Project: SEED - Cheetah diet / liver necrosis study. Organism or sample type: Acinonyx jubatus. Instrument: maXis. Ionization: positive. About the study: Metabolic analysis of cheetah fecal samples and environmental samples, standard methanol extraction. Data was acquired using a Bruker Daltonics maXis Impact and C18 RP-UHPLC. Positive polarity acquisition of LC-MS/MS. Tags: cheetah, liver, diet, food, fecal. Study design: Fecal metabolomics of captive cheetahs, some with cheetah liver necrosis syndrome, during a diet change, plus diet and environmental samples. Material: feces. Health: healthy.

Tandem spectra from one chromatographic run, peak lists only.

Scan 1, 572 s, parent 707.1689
<pre>
(223.0632, 5)
(225.0587, 3)
(286.0088, 4)
(299.0620, 6)
(355.0716, 7)
(356.0735, 7)
(357.0669, 8)
(359.0342, 3)
(361.0283, 5)
(707.1678, 100)
</pre>

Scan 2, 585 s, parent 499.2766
<pre>
(80.9488, 5)
(497.3016, 6)
(497.3765, 9)
(499.2759, 100)
</pre>

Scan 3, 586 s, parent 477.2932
<pre>
(147.1176, 14)
(253.0434, 100)
(254.0463, 21)
(271.0555, 10)
(309.1055, 55)
(310.1100, 12)
(363.1725, 10)
(365.1710, 33)
(366.1690, 10)
(474.3510, 7)
</pre>

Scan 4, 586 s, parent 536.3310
<pre>
(253.0413, 54)
(282.2799, 100)
(283.2844, 9)
(299.3082, 16)
(309.1056, 71)
(310.1077, 15)
(365.1678, 90)
(366.1717, 19)
(421.2294, 12)
(499.2756, 34)
</pre>

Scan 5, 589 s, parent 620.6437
<pre>
(331.9536, 10)
(393.9703, 19)
(413.9767, 14)
(415.9714, 15)
(455.9882, 19)
(475.9951, 22)
(477.9895, 39)
(540.0067, 100)
(541.0108, 12)
(558.0167, 28)
</pre>

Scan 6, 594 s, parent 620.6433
<pre>
(331.9544, 12)
(393.9702, 23)
(413.9759, 14)
(415.9719, 16)
(455.9879, 20)
(475.9946, 25)
(477.9900, 40)
(540.0070, 100)
(541.0102, 13)
(558.0171, 36)
</pre>

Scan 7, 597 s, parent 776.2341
<pre>
(223.0638, 26)
(281.0502, 27)
(285.0100, 22)
(299.0625, 48)
(355.0708, 100)
(356.0721, 38)
(357.0691, 24)
(359.0287, 35)
(371.1004, 36)
(429.0888, 33)
</pre>

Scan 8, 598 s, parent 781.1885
<pre>
(223.0644, 8)
(299.0626, 10)
(355.0698, 16)
(356.0704, 14)
(357.0690, 15)
(358.0675, 6)
(359.0303, 8)
(373.0970, 6)
(431.0846, 5)
(781.1886, 100)
</pre>

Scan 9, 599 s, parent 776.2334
<pre>
(223.0634, 27)
(281.0501, 18)
(285.0106, 23)
(299.0635, 43)
(341.0173, 18)
(355.0708, 100)
(356.0723, 35)
(359.0279, 32)
(371.1011, 27)
(429.0866, 22)
</pre>

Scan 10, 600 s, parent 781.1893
<pre>
(225.0564, 6)
(281.0549, 6)
(299.0618, 8)
(300.0630, 6)
(355.0706, 19)
(356.0708, 14)
(357.0669, 20)
(359.0294, 7)
(361.0248, 6)
(781.1874, 100)
</pre>

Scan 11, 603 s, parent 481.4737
<pre>
(80.9501, 7)
(198.1857, 13)
(226.2184, 97)
(227.2208, 16)
(243.2413, 25)
(281.2993, 19)
(282.2806, 100)
(283.2859, 12)
(299.3106, 10)
(310.3130, 15)
</pre>

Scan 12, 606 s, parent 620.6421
<pre>
(331.9545, 11)
(393.9722, 18)
(413.9790, 13)
(415.9724, 15)
(455.9890, 19)
(475.9930, 19)
(477.9886, 40)
(540.0061, 100)
(541.0078, 11)
(558.0181, 29)
</pre>

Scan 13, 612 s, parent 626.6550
<pre>
(393.9668, 5)
(394.9735, 4)
(478.9966, 5)
(540.0032, 4)
(541.0081, 16)
(542.0110, 4)
(559.0194, 4)
(623.0307, 100)
(624.0340, 65)
(625.0370, 8)
</pre>

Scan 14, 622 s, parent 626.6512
<pre>
(476.9979, 7)
(478.9934, 6)
(540.0085, 7)
(541.0114, 14)
(542.0084, 7)
(559.0257, 7)
(560.0248, 5)
(623.0313, 100)
(624.0338, 65)
(625.0360, 7)
</pre>

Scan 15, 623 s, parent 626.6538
<pre>
(476.9975, 5)
(477.9911, 5)
(478.9964, 4)
(540.0161, 4)
(541.0089, 12)
(542.0186, 8)
(623.0320, 100)
(624.0338, 64)
(625.0380, 10)
</pre>

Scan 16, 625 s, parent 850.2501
<pre>
(223.0639, 19)
(281.0524, 15)
(285.0090, 15)
(299.0627, 27)
(355.0697, 100)
(356.0704, 33)
(357.0682, 22)
(359.0295, 27)
(371.1013, 36)
(429.0896, 27)
</pre>

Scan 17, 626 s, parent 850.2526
<pre>
(223.0636, 23)
(281.0519, 14)
(299.0628, 29)
(341.0187, 17)
(355.0703, 100)
(356.0709, 33)
(357.0681, 21)
(359.0287, 27)
(371.1020, 36)
(429.0882, 21)
</pre>

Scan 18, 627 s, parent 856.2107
<pre>
(299.0617, 13)
(301.0603, 14)
(355.0703, 42)
(356.0708, 31)
(357.0673, 53)
(358.0704, 15)
(361.0267, 15)
(372.0997, 13)
(431.0872, 11)
(856.2057, 100)
</pre>

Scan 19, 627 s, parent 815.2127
<pre>
(149.0450, 14)
(167.0546, 14)
(221.0858, 20)
(239.0937, 31)
(281.0500, 26)
(285.0136, 16)
(299.0605, 53)
(355.0711, 100)
(356.0722, 29)
(357.0691, 17)
</pre>

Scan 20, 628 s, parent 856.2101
<pre>
(190.9009, 18)
(223.0640, 22)
(301.0582, 19)
(355.0694, 35)
(356.0735, 40)
(357.0705, 47)
(358.0705, 17)
(372.1035, 15)
(373.1012, 18)
(856.2041, 100)
</pre>

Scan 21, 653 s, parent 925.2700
<pre>
(223.0657, 24)
(299.0623, 27)
(355.0701, 100)
(356.0705, 43)
(357.0671, 15)
(359.0287, 21)
(371.1013, 47)
(372.1006, 17)
(429.0876, 38)
(922.0099, 18)
</pre>

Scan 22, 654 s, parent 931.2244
<pre>
(355.0706, 47)
(356.0707, 36)
(357.0681, 59)
(358.0669, 25)
(361.0260, 22)
(371.0991, 19)
(372.1021, 18)
(431.0913, 18)
(929.2189, 100)
(931.2244, 87)
</pre>

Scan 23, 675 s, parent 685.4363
<pre>
(685.3200, 1)
(685.4362, 100)
</pre>

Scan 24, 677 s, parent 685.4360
<pre>
(190.9058, 1)
(685.4366, 100)
</pre>

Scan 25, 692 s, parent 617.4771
<pre>
(331.9528, 5)
(393.9715, 11)
(475.9974, 10)
(477.9883, 16)
(540.0089, 36)
(558.0184, 9)
(559.5181, 100)
(560.5192, 68)
(561.5266, 12)
(615.5811, 7)
</pre>

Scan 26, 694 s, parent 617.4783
<pre>
(393.9725, 12)
(413.9789, 5)
(455.9941, 10)
(475.9945, 10)
(477.9901, 16)
(540.0043, 37)
(558.0162, 13)
(559.5187, 100)
(560.5182, 34)
(615.5779, 7)
</pre>

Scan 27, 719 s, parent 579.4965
<pre>
(90.9774, 8)
(158.9639, 7)
(216.9232, 10)
(255.2309, 5)
(576.4166, 9)
(579.4947, 100)
</pre>

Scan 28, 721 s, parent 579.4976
<pre>
(80.9478, 13)
(90.9768, 5)
(158.9628, 6)
(206.8927, 5)
(216.9223, 6)
(343.2170, 7)
(576.4047, 10)
(577.4113, 6)
(579.4946, 100)
</pre>
